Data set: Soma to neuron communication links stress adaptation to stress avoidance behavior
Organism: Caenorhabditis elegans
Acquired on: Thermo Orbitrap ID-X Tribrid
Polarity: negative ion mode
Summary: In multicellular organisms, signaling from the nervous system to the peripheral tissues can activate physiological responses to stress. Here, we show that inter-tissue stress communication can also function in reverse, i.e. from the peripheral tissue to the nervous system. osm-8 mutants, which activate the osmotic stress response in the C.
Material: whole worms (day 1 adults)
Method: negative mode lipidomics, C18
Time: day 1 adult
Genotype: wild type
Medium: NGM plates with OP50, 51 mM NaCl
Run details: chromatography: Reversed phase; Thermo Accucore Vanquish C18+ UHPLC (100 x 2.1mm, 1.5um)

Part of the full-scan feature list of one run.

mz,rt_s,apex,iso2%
509.2603,208,5.2e4,-
461.3117,209,7.3e4,-
443.1920,209,6.5e4,-
429.3218,209,5.5e4,-
559.3127,209,5.2e4,-
561.3376,211,4.0e5,-
255.1964,211,4.0e5,-
606.3773,211,3.2e5,-
421.1537,211,2.7e5,-
285.2435,211,2.4e5,-
621.3581,211,2.2e5,-
575.0932,211,2.2e5,-
319.2277,211,2.2e5,-
624.3323,211,2.0e5,-
283.2278,211,2.0e5,-
335.2590,211,1.1e5,-
597.3134,211,9.5e4,-
451.3427,211,6.0e4,-
499.2912,211,5.5e4,-
327.2539,212,2.9e5,-
507.3311,212,1.4e5,-
513.1286,212,1.3e5,-
447.3113,212,1.2e5,-
523.3273,212,1.0e5,-
960.5440,212,9.5e4,-
426.3302,212,8.0e4,-
555.4264,212,7.1e4,-
535.3123,212,6.6e4,-
451.2183,212,5.6e4,-
383.2800,214,2.4e5,-
371.2800,214,1.8e5,-
487.3272,214,1.7e5,-
395.3164,214,1.6e5,-
387.2749,214,1.6e5,-
469.3532,214,1.5e5,-
325.2383,214,1.2e5,-
355.2486,214,1.0e5,-
473.2828,215,4.9e5,-
301.2011,215,3.9e5,-
391.1795,215,3.2e5,-
